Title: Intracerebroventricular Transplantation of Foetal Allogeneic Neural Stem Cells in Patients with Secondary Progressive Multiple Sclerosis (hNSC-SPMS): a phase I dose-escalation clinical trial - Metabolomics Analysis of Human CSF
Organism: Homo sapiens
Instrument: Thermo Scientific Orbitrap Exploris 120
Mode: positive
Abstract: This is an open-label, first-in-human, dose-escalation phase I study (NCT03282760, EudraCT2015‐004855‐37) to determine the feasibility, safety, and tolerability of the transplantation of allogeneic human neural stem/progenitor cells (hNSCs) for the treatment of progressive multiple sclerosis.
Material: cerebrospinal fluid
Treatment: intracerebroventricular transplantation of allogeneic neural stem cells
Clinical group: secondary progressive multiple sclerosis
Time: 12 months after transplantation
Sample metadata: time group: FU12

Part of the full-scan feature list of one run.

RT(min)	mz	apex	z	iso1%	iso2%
2.22	114.074	5.2e5	-	-	-
2.22	332.220	3.2e5	1	16	-
2.22	167.055	2.7e5	-	-	-
2.22	304.894	2.2e5	-	-	-
2.22	149.045	1.8e5	-	-	-
2.22	190.071	1.6e5	-	-	-
2.22	891.232	1.0e5	1	67	-
2.22	201.185	8.4e4	-	-	-
2.22	189.092	7.4e4	-	-	-
2.22	669.156	6.9e4	-	-	-
2.22	323.147	6.3e4	-	-	-
2.22	519.325	5.0e4	-	-	-
2.23	269.172	4.0e5	-	-	-
2.23	179.107	2.6e5	-	-	-
2.23	705.194	1.0e5	1	67	-
2.23	111.522	6.9e4	-	-	-
2.23	857.186	6.6e4	1	67	-
2.23	113.071	7.2e5	-	-	-
2.23	124.087	5.0e5	-	-	-
2.23	83.060	4.8e5	-	-	-
2.23	305.172	2.6e5	-	-	-
2.23	137.133	1.5e5	-	-	-
2.23	87.092	1.4e5	-	-	-
2.23	101.071	1.2e5	-	-	-
2.23	196.169	5.4e4	-	-	-
2.24	709.148	1.8e5	1	57	40
2.24	440.869	9.3e4	-	-	-
2.24	780.192	9.1e4	-	-	-
2.24	303.120	7.9e4	-	-	-
2.24	333.065	6.2e4	-	-	-
2.24	371.277	5.5e4	-	-	-
2.24	335.183	5.4e4	-	-	-
2.24	435.178	1.9e5	-	-	-
2.24	704.194	1.4e5	-	-	-
2.24	785.147	1.4e5	1	74	58
2.24	411.272	9.4e4	-	-	-
2.24	945.200	9.2e4	1	84	72
2.24	90.008	6.9e4	-	-	-
2.25	212.201	5.3e5	-	-	-
2.25	278.209	4.9e5	1	17	-
2.25	256.227	4.5e5	1	14	-
2.25	451.209	3.8e5	1	28	-
2.25	369.261	3.0e5	1	23	-
2.25	353.230	1.8e5	1	18	-
2.25	99.014	9.7e4	-	-	-
2.25	429.227	6.9e4	-	-	-
2.25	503.087	5.2e4	-	-	-
2.25	407.183	7.0e5	-	-	-
2.25	290.209	4.5e5	-	-	-
2.25	268.227	2.2e5	-	-	-
2.25	88.509	7.7e4	-	-	-
2.25	318.240	6.2e5	1	15	-
2.25	278.248	5.1e5	1	19	-
2.25	281.138	3.1e5	-	-	-
2.25	327.178	1.3e5	-	-	-
2.25	275.125	9.1e4	-	-	-
2.25	307.224	8.4e4	-	-	-
2.25	90.008	6.5e4	-	-	-
2.26	241.102	3.1e5	-	-	-
2.26	505.087	1.6e5	1	33	21
2.26	243.084	7.1e4	-	-	-
2.26	305.209	6.9e4	-	-	-
2.26	113.071	7.5e5	-	-	-
2.26	269.175	4.3e5	-	-	-
2.26	257.115	4.0e5	-	-	-
2.26	291.157	3.8e5	-	-	-
2.26	286.201	3.3e5	-	-	-
2.26	140.082	2.9e5	-	-	-
2.26	235.133	1.7e5	-	-	-
2.26	518.322	1.6e5	-	-	-
2.26	300.061	1.3e5	-	-	-
2.26	352.321	1.1e5	-	-	-
2.26	300.078	9.1e4	-	-	-
2.26	275.162	8.1e4	-	-	-
2.26	253.180	6.9e4	-	-	-
2.26	207.032	6.8e4	-	-	-
2.26	810.599	5.5e4	-	-	-
2.26	371.327	5.2e4	-	-	-
2.26	408.308	5.2e4	-	-	-
2.26	835.667	5.0e4	1	42	-
2.27	141.959	8.7e5	-	-	-
2.27	298.082	8.5e5	-	-	-
2.27	224.063	8.3e5	-	-	-
2.27	234.162	6.7e5	1	10	28
2.27	299.062	6.7e5	-	-	-
2.27	337.105	3.5e5	-	-	-
2.27	135.003	3.2e5	-	-	-
2.27	281.051	3.1e5	-	-	-
2.27	310.235	3.0e5	-	-	-
2.27	159.969	2.3e5	-	-	-
2.27	322.078	2.3e5	-	-	-
2.27	338.074	2.2e5	-	-	-
2.27	339.072	2.0e5	-	-	-
2.27	307.248	1.8e5	-	-	-
2.27	369.012	1.8e5	-	-	-
2.27	198.185	1.6e5	-	-	-
2.27	332.120	1.6e5	-	-	-
2.27	390.994	1.6e5	-	-	-
2.27	180.990	1.5e5	-	-	-
2.27	301.139	1.5e5	-	-	-
2.27	338.109	1.4e5	-	-	-
2.27	140.068	1.3e5	-	-	-
2.27	392.314	1.3e5	1	27	-
2.27	315.093	1.2e5	-	-	-
2.27	80.948	1.0e5	-	-	-
2.27	336.251	9.9e4	-	-	-
2.27	186.981	9.3e4	-	-	-
2.27	410.016	8.3e4	-	-	-
2.27	324.275	7.9e4	-	-	-
2.27	458.982	7.2e4	-	-	-
2.27	181.988	6.8e4	-	-	-
2.27	138.995	6.6e4	-	-	-
2.27	139.963	5.2e4	-	-	-
2.27	367.246	7.4e5	1	21	-
2.27	236.110	6.6e5	-	-	-
2.27	327.253	1.9e5	1	16	-
2.27	231.135	1.3e5	-	-	-
2.27	373.256	7.8e4	-	-	-
2.27	111.522	7.5e4	-	-	-
2.27	345.264	7.2e4	-	-	-
2.28	249.182	6.0e5	-	-	-
2.28	83.060	4.7e5	-	-	-
2.28	128.118	2.3e5	-	-	-
2.28	227.201	2.0e5	-	-	-
2.28	179.154	1.8e5	-	-	-
2.28	87.092	1.6e5	-	-	-
2.28	126.103	1.5e5	-	-	-
2.28	307.188	1.5e5	-	-	-
2.28	433.047	1.3e5	-	-	-
2.28	347.183	1.2e5	-	-	-
2.28	111.092	1.1e5	-	-	-
2.28	451.209	1.1e5	-	-	-
2.28	153.113	9.3e4	-	-	-
2.28	112.087	8.4e4	-	-	-
2.28	259.167	7.0e4	-	-	-
2.28	285.204	5.2e5	-	-	-
2.28	180.081	1.4e5	-	-	-
2.28	415.037	8.6e4	1	26	-
2.28	237.185	8.4e4	-	-	-
2.28	205.159	6.6e4	-	-	-
2.28	187.148	5.9e4	-	-	-
2.29	361.233	5.1e5	-	-	-
2.29	299.258	2.4e5	-	-	-
2.29	429.220	2.3e5	-	-	-
2.29	214.126	2.0e5	-	-	-
2.29	281.248	1.3e5	-	-	-
2.29	641.068	8.8e4	-	-	-
2.29	210.185	8.4e4	-	-	-
2.29	391.091	6.3e5	-	-	-
2.29	264.035	5.3e5	2	28	-
2.29	216.923	4.5e5	-	-	-
2.29	327.214	3.1e5	1	17	-
2.29	284.549	2.4e5	-	-	-
2.29	435.055	1.9e5	-	-	-
2.29	481.061	1.9e5	-	-	-
2.29	512.998	1.2e5	-	-	-
2.29	845.113	8.9e4	1	68	51
2.29	495.022	6.3e4	-	-	-
2.29	242.925	5.0e4	-	-	-
2.29	316.225	8.1e5	1	19	-
2.29	558.135	7.6e5	-	-	-
2.29	186.185	5.9e5	-	-	-
2.29	294.243	4.6e5	1	17	-
2.29	523.098	2.9e5	1	38	-
2.29	560.132	2.6e5	-	-	-
2.29	323.123	2.5e5	-	-	-
2.29	195.102	2.5e5	-	-	-
2.29	199.169	1.9e5	-	-	-
2.29	111.117	9.7e4	-	-	-
2.29	840.157	7.6e4	-	-	-
2.29	505.181	7.4e4	-	-	-
2.29	132.531	5.9e4	-	-	-
2.30	182.009	4.7e5	-	-	-
2.30	110.522	4.4e5	-	-	-
2.30	299.062	3.4e5	-	-	-
2.30	350.305	2.0e5	1	26	-
2.30	90.008	6.9e4	-	-	-
2.30	365.193	5.9e4	-	-	-
2.30	163.990	5.3e4	-	-	-
2.30	99.055	4.3e5	-	-	-
2.30	244.227	2.0e5	-	-	-
2.30	225.043	1.6e5	-	-	-
2.30	205.017	1.1e5	-	-	-
2.30	248.059	1.1e5	-	-	-
2.30	322.078	1.0e5	-	-	-
2.30	260.018	7.9e4	-	-	-
2.30	111.522	7.5e4	-	-	-
2.30	841.157	6.6e4	1	72	44
2.30	373.081	6.3e4	-	-	-
2.30	125.071	5.7e4	-	-	-
2.30	947.198	5.2e4	-	-	-
2.30	139.988	5.2e4	-	-	-
2.31	85.076	7.3e5	-	-	-
2.31	124.087	7.2e5	-	-	-
2.31	83.060	7.1e5	-	-	-
2.31	315.093	4.2e5	-	-	-
2.31	509.074	3.5e5	1	32	17
2.31	355.070	2.7e5	-	-	-
2.31	128.118	2.5e5	-	-	-
2.31	87.092	2.3e5	-	-	-
